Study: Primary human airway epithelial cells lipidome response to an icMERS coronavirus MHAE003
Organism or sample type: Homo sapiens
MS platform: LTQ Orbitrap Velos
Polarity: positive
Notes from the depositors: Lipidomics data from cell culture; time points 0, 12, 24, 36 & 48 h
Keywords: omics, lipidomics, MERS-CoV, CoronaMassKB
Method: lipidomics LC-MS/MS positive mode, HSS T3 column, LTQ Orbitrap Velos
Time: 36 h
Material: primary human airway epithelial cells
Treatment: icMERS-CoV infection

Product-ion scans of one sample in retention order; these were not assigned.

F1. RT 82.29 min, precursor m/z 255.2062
++++ (>70%): 196.2273 | +++ (30-70%): 139.1636 141.1366 155.1771 | ++ (10-30%): 138.1302 152.1369 156.1987 157.1729 177.0690 184.1678 199.2516 210.8918 212.1900 | + (<10%): 142.1584 169.0114

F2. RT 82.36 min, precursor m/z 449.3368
++++ (>70%): 431.5237 | ++ (10-30%): 389.4723 391.3923 413.4391 432.4212 | + (<10%): 289.2735 333.3447 334.3463 347.3550 361.4004 363.7142 364.3152 365.3887 367.3605 386.0971 390.3571 407.3054 414.4337 419.2549 421.0706 430.5094 433.2811

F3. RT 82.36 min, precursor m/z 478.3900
++++ (>70%): 419.8526 | +++ (30-70%): 322.9151 | ++ (10-30%): 304.9044 360.8393 | + (<10%): 95.0855 100.8664 102.1276 103.1313 109.1012 123.1163 151.1485 167.9933 263.9013 418.8582 433.7355 437.8625

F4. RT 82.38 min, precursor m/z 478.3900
++++ (>70%): 460.5388 | +++ (30-70%): 461.4984 | ++ (10-30%): 337.1953 393.4272 394.4038 418.3981 419.2045 420.2812 421.2822 442.7607 459.7299 | + (<10%): 316.9836 349.3871 360.2271 361.1089 422.8681 432.8195 434.4748 435.4364 436.4386 462.5232 469.9997

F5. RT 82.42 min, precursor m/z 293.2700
++++ (>70%): 138.1278 164.1434 236.2126 | +++ (30-70%): 98.0966 124.1121 153.1387 178.1590 221.2012 250.2280 276.2442 | ++ (10-30%): 139.1229 140.1432 141.1389 179.1541 181.1696 193.1691 233.2015 | + (<10%): 113.1075 154.1238 194.1539 196.1694 204.1755

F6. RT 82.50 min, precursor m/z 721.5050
++++ (>70%): 703.8386 | +++ (30-70%): 184.1020 595.6796 636.3606 661.3843 663.4263 703.1117 704.7484 | ++ (10-30%): 532.6050 576.8456 580.6714 597.7878 637.2923 644.8826 645.6287 660.1492 662.1207 664.3578 677.7516 679.1930 685.2111 686.1990

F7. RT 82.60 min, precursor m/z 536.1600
++++ (>70%): 299.0617 | +++ (30-70%): 149.0448 281.0511 415.0363 417.8571 476.8700 | ++ (10-30%): 167.0553 221.0839 320.9192 344.9763 358.8437 359.0282 | + (<10%): 223.0633 225.0427 239.0948 302.9082 322.9146 341.0171 392.8499 434.8590 451.8629 476.7565

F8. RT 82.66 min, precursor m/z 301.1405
++++ (>70%): 284.2727 | +++ (30-70%): 139.8659 192.0444 195.2349 260.0823 | ++ (10-30%): 161.0126 171.2227 239.0269

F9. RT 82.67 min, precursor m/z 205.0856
++++ (>70%): 149.1727 163.0964 | ++ (10-30%): 135.1320 158.8327 164.0632 169.2143 184.8630 | + (<10%): 74.0568 105.1314 142.0155 145.1460 147.0839 150.1905 162.0680 177.1847 182.9276 200.0488

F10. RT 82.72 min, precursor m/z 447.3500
++++ (>70%): 149.0234 | ++ (10-30%): 235.1430 361.0266 | + (<10%): 112.8494 164.8396 267.7922 365.7417

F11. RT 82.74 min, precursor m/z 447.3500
++++ (>70%): 141.0933 289.3249 431.1372 | +++ (30-70%): 307.2719 | ++ (10-30%): 235.2755 289.9304 389.4207 | + (<10%): 141.8165 167.1748 278.1613 343.2166 359.3129 362.2919 363.2144 365.3940 381.4460 390.3680 403.3879 411.5070 412.4565 432.1611 438.9007

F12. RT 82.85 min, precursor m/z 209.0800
++++ (>70%): 191.1600 | +++ (30-70%): 149.0505 | ++ (10-30%): 152.1824 167.1299 | + (<10%): 149.9168 151.1662 164.9066 167.7932 190.0553 192.2336

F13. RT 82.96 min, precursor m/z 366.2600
++++ (>70%): 306.3367 349.4089 | +++ (30-70%): 154.1028 309.1943 330.3513 331.3441 | ++ (10-30%): 138.0834 184.2334 192.2054 221.2474 252.2494 254.0626 279.3384 284.3518 288.2876 308.3020 310.8365 324.3971 347.7227 | + (<10%): 244.0015 266.2207 277.2138

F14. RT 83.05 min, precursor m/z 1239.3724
++++ (>70%): 1222.5629 | +++ (30-70%): 876.7090 1078.0703 1151.9541 1202.7926 1221.8547 | ++ (10-30%): 257.1502 445.3960 767.7206 826.2947 854.1641 891.5997 913.2683 941.8020 968.3694 1017.9244 1103.5208 1105.8674 1123.9099 1186.7599 1203.6111 1208.4952

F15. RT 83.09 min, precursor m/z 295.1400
++++ (>70%): 179.1387 279.2661 | +++ (30-70%): 168.1836 191.0790 221.2133 251.7575 263.2072 | ++ (10-30%): 96.9394 99.1156 211.0563 239.1835

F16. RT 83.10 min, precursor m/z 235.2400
++++ (>70%): 118.1611 | ++ (10-30%): 138.1752 192.8849 217.2565 | + (<10%): 132.1416 136.1753 153.1867 218.2311

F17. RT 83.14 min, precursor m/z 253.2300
++++ (>70%): 235.2767 | +++ (30-70%): 138.1755 236.2666 | ++ (10-30%): 140.1638 197.1215 211.1389 | + (<10%): 155.1290 156.1767 167.1593 193.2345 194.2346

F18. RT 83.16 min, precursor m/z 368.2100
++++ (>70%): 132.1097 | ++ (10-30%): 350.4015 | + (<10%): 308.2402 309.2305 310.3456 326.3587

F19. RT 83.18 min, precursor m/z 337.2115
++++ (>70%): 319.3626 | ++ (10-30%): 178.9950 277.2010 279.2239 | + (<10%): 95.0875 123.0680 125.1552 179.9824 181.1941 182.9959 197.2364 214.8823 217.1458 222.1848 225.2831 237.2188 239.2434 253.1331 291.2795 293.3281 295.3357 302.2944

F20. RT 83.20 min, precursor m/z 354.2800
++++ (>70%): 336.6578 | ++ (10-30%): 294.3152 318.7150 | + (<10%): 88.1215 104.0485 172.8158 174.0731 220.1733 237.1763 249.2190 263.3192 269.2741 270.2314 276.3469 295.0805 295.6817 324.7144 334.7468 338.1580

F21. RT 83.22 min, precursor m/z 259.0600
++++ (>70%): 185.1139 | +++ (30-70%): 199.2344 200.1783 217.2312 229.2213 242.2219 | ++ (10-30%): 162.9988 203.1314 225.2121 231.2927 | + (<10%): 70.0354 128.9839 140.1681 158.0739 174.1895 179.1415 186.1530 187.1984 213.2638 214.2578 216.1430 231.9326

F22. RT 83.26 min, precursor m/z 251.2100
++++ (>70%): 154.1875 | ++ (10-30%): 191.1574 | + (<10%): 108.1336 123.1264 133.1194 149.0109 155.0403 192.1857 193.2445 205.2215 208.2435

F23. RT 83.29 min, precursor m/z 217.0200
++++ (>70%): 155.1863 158.0705 199.2421 | +++ (30-70%): 176.0920 200.1978 | ++ (10-30%): 111.1196 129.1454 159.1945 160.0537 161.1791 171.2135 189.1864 | + (<10%): 61.9379 98.0880 107.0999 115.0161 130.1612 131.1523 141.1789 144.1726 183.0599 200.8593

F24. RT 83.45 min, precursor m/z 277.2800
++++ (>70%): 132.1596 259.2662 | ++ (10-30%): 203.0802 219.2723 231.2481 235.2867 260.2952 277.2818 | + (<10%): 108.0281 138.1215 147.0942 149.1747 175.2117 193.1098 201.0688 213.2717 218.2220 223.1092 233.2227 236.2614 247.1783 249.2709

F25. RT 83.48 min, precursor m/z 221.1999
++++ (>70%): 138.0614 | ++ (10-30%): 161.1239 193.2127 | + (<10%): 123.0719 157.8895 162.0416 165.1874 177.2301 179.2029

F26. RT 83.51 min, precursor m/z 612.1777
++++ (>70%): 357.0679 | +++ (30-70%): 149.0450 221.0841 285.0097 355.0700 356.0705 | ++ (10-30%): 167.0558 223.0795 239.0948 281.0515 286.0092 287.0068 299.0615 300.0629 301.0587 402.9834 417.0356 420.9926 | + (<10%): 222.0842 241.0921 283.0483 346.9752

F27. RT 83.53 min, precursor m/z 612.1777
++++ (>70%): 357.1897 | +++ (30-70%): 355.1706 356.1802 | ++ (10-30%): 579.1830 593.7816 594.6779 595.4295 | + (<10%): 221.1470 267.0085 281.2298 283.2615 358.0010 371.2447 372.2409 373.1647 417.1886 526.7989 527.4257 552.4926 553.6754 554.5674 577.0712

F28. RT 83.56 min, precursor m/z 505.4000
++++ (>70%): 487.5469 | +++ (30-70%): 445.5028 | ++ (10-30%): 283.2424 417.4127 420.0958 421.3607 447.3879 448.5271 488.5735 497.3877 | + (<10%): 281.3412 319.3871 357.2032 364.4121 400.7734 418.4344 433.0996 459.6954 460.8656 461.7210 463.5403 489.5605

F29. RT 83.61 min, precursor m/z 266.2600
++++ (>70%): 166.2088 | ++ (10-30%): 195.2141 206.2388 | + (<10%): 138.1798 170.1478 207.2120 247.8140

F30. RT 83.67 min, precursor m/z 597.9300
++++ (>70%): 579.7029 580.7007 | +++ (30-70%): 513.4265 581.6238 | ++ (10-30%): 502.0970 512.5278 525.5837 535.3080 537.4599 538.2016 539.0269 539.8523 561.6931 | + (<10%): 442.5296 465.9466 474.2454 493.7084 499.7747 540.7642 541.5522 553.4660 562.6880

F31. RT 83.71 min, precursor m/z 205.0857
++++ (>70%): 149.1729 | +++ (30-70%): 187.1725 | ++ (10-30%): 145.1502 164.0751 | + (<10%): 63.9800 75.9520 84.9922 109.1326 121.1269 141.0755 152.1439 168.8939 188.0545

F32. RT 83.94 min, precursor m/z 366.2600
++++ (>70%): 154.1204 | +++ (30-70%): 268.2973 | ++ (10-30%): 97.1000 101.8743 104.8545 107.0349 182.8173 254.2124 322.0090 348.2598 348.3258 352.1304

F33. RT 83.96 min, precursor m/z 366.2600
++++ (>70%): 348.3623 | +++ (30-70%): 306.2885 349.3948 | ++ (10-30%): 204.2390 228.2891 281.2758 308.3461 309.1995 324.3896 328.3512 | + (<10%): 138.1788 198.2095 265.7708 278.3083 291.2548 294.3074 305.0617 307.1418 322.3252 329.7686 331.8504 334.2965

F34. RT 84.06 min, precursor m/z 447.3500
++++ (>70%): 289.2484 | +++ (30-70%): 141.1208 307.2731 431.2552 | ++ (10-30%): 430.4126 | + (<10%): 167.1675 235.2670 285.2005 287.0425 288.1793 291.8267 308.1530 362.1292 363.1177 373.3114 387.3445 389.3816 401.8320 403.4795 419.7146 428.9264 432.0757

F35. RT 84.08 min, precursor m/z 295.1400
++++ (>70%): 207.2054 253.1891 | +++ (30-70%): 169.1463 225.2762 | ++ (10-30%): 113.0717 124.1143 155.1986 168.0087 172.1904 229.2752 266.2956 267.2264

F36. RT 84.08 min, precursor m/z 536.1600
++++ (>70%): 299.0619 | +++ (30-70%): 149.0450 281.0513 415.0367 476.8703 | ++ (10-30%): 167.0556 344.9765 359.0289 417.8574 503.1067 | + (<10%): 221.0844 223.0637 239.0948 302.9084 320.9194 322.9151 341.0177 358.8443 433.8535 434.8609 451.8629 476.7590

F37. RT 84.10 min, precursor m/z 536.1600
++++ (>70%): 519.2621 | +++ (30-70%): 503.2937 | ++ (10-30%): 281.1969 | + (<10%): 418.0297 476.1076 477.1568 478.2285 517.7160 519.8703

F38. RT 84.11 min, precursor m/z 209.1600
++++ (>70%): 149.0922 191.0802 | +++ (30-70%): 167.0746 | ++ (10-30%): 192.0669 | + (<10%): 96.0646 149.9571 179.0941 193.0643

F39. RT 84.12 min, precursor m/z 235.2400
++++ (>70%): 138.1400 178.2116 193.1462 | +++ (30-70%): 153.1512 217.2207 | ++ (10-30%): 179.0501 207.2423 218.1801 | + (<10%): 98.0987 112.0920 119.1478 121.1246 122.9982 159.1924 160.2045 164.0413 177.2121 189.1581 199.2288 218.9529

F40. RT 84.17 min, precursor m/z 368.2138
++++ (>70%): 132.1771 | + (<10%): 283.3200 308.3336 309.2811 323.8853 351.3733

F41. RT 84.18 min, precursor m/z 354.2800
++++ (>70%): 103.1380 | ++ (10-30%): 336.6741 | + (<10%): 294.3469

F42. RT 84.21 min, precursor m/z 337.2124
++++ (>70%): 319.3546 | ++ (10-30%): 225.0928 279.2849 295.3063 320.3096 | + (<10%): 129.1125 149.1229 179.2326 195.1962 204.0212 220.2299 233.2141 235.2570 237.3015 247.2532 249.2564 250.0526 252.1903 263.3320 281.2647 301.2958 309.3193

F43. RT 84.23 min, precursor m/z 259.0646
++++ (>70%): 162.1524 | +++ (30-70%): 200.1271 | ++ (10-30%): 163.1780 201.2196 230.2108 | + (<10%): 97.9472 138.9689 146.0654 146.8444 148.0866 149.1138 150.8274 155.9443 161.1743 176.0906 187.1796 189.0616

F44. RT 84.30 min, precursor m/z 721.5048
++++ (>70%): 703.7916 | +++ (30-70%): 595.6165 661.5266 663.6088 702.9412 704.6649 | ++ (10-30%): 184.1656 533.6251 575.7610 597.8186 636.3843 637.3228 662.6169 676.5648 677.5165 685.7344 686.8521 705.5604 | + (<10%): 578.7754 580.9622 606.4646 641.8435

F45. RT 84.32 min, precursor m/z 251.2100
++++ (>70%): 154.1668 | +++ (30-70%): 194.2029 233.2518 234.2469 | ++ (10-30%): 180.1625 191.1592 | + (<10%): 133.1203 140.1371 149.1539 152.1600 167.2122 175.1559 195.1965 205.2521 209.2033

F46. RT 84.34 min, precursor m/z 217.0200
++++ (>70%): 217.0179 | + (<10%): 98.9753 111.0440 114.0914 147.1163 155.0704 156.1022 157.0960 157.9349 157.9542 158.0125 158.9475 173.0808 174.9710 175.1120 175.9861 176.0228 189.0914 199.1097

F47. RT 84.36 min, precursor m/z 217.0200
++++ (>70%): 157.1852 | +++ (30-70%): 158.1506 199.2077 | ++ (10-30%): 156.1467 173.1950 176.0761 200.1288 | + (<10%): 105.0744 115.8484 129.9231 137.1815 141.1098 147.1633 160.1614 179.9554 188.2289 190.1384 198.1143

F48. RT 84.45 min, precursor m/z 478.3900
++++ (>70%): 419.8524 | ++ (10-30%): 304.9043 322.9151 360.8390 | + (<10%): 95.0856 102.1275 107.9678 109.1011 123.1165 167.9938 418.8551 436.8534 437.8614

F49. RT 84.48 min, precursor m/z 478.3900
++++ (>70%): 461.5216 | +++ (30-70%): 393.3459 459.7230 | ++ (10-30%): 179.1180 343.2592 357.2935 379.4261 394.2524 407.4746 415.0671 417.7507 431.4871 433.5206 437.2317 443.3565 462.5581 | + (<10%): 306.3033 328.3310 360.3662 392.6535 405.6851 469.5162

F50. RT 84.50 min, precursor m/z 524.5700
++++ (>70%): 506.6642 | +++ (30-70%): 507.7787 | ++ (10-30%): 439.2098 464.4555 | + (<10%): 419.4200 440.2365 465.5247 466.4663 482.5247

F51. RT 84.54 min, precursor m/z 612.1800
++++ (>70%): 357.0678 | +++ (30-70%): 149.0449 221.0843 285.0097 287.0069 355.0700 356.0703 | ++ (10-30%): 167.0556 223.0806 239.0950 281.0509 283.0486 286.0104 299.0617 300.0625 301.0590 402.9824 417.0352 420.9954 | + (<10%): 222.0857 241.0918 357.1498

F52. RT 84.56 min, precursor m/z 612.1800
++++ (>70%): 357.1843 | +++ (30-70%): 355.2039 356.1938 | ++ (10-30%): 579.3644 594.7870 595.5905 | + (<10%): 221.1146 223.1238 281.1655 282.2226 283.1516 358.0645 371.2238 372.2733 373.2527 416.9361 527.4227 552.5630 553.7431 554.6793 568.6467 593.6924

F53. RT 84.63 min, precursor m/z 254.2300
++++ (>70%): 138.1298 139.1435 | +++ (30-70%): 152.1329 178.2254 | ++ (10-30%): 98.1174 140.1858 141.1304 142.0916 198.1152 212.2054 | + (<10%): 96.0136 101.0408 124.1250 125.0407 170.2112 192.1962 238.1460

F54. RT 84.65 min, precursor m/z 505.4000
++++ (>70%): 445.4196 | +++ (30-70%): 420.2496 446.8208 447.5077 488.4994 497.3106 | ++ (10-30%): 179.2107 283.1126 295.2428 359.3754 365.4160 386.3499 416.8931 421.1950 431.7437 435.4897 443.7179 448.6920 459.9363 461.7145 463.2819 464.2387

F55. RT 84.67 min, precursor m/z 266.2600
++++ (>70%): 180.2301 209.2657 | +++ (30-70%): 166.2032 | ++ (10-30%): 152.1983 154.1794 169.2131 208.1656 248.2772 | + (<10%): 137.8660 151.1676 154.8919 181.1531 223.0953 249.2830

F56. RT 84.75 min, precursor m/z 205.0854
++++ (>70%): 148.9875 | +++ (30-70%): 163.1141 | ++ (10-30%): 147.0987 177.2189 187.2037 | + (<10%): 121.0011 135.1544 145.1322 152.0334 154.0415 164.0803 166.8302

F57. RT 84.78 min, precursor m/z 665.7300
++++ (>70%): 665.7364 | ++ (10-30%): 352.3936 646.7221 | + (<10%): 338.3788 353.3970 356.3887 357.3909 647.7262

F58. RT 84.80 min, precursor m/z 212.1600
++++ (>70%): 126.0623 152.1335 195.1836 | +++ (30-70%): 151.1096 170.2152 | ++ (10-30%): 110.0893 122.9254 167.1877 177.2131 181.0900 | + (<10%): 67.0782 133.1252 156.9072 168.2042 189.1870

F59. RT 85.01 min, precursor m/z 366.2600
++++ (>70%): 348.3703 | +++ (30-70%): 306.2546 | ++ (10-30%): 154.2016 235.2544 279.2332 281.2237 294.2902 307.1379 309.3382 | + (<10%): 132.1060 215.1089 265.2768 284.2736 288.2737 308.3542 321.3646 322.2037 323.2002 325.3063 330.3608 350.4241 356.8991

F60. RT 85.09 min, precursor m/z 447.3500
++++ (>70%): 289.1387 | +++ (30-70%): 141.1682 307.3295 429.4922 431.2865 | ++ (10-30%): 99.0879 149.0925 389.4112 430.3285 | + (<10%): 168.9482 197.2523 331.4080 343.3531 345.3073 362.2105 363.0934 387.4038 390.3507 401.6651 405.3302
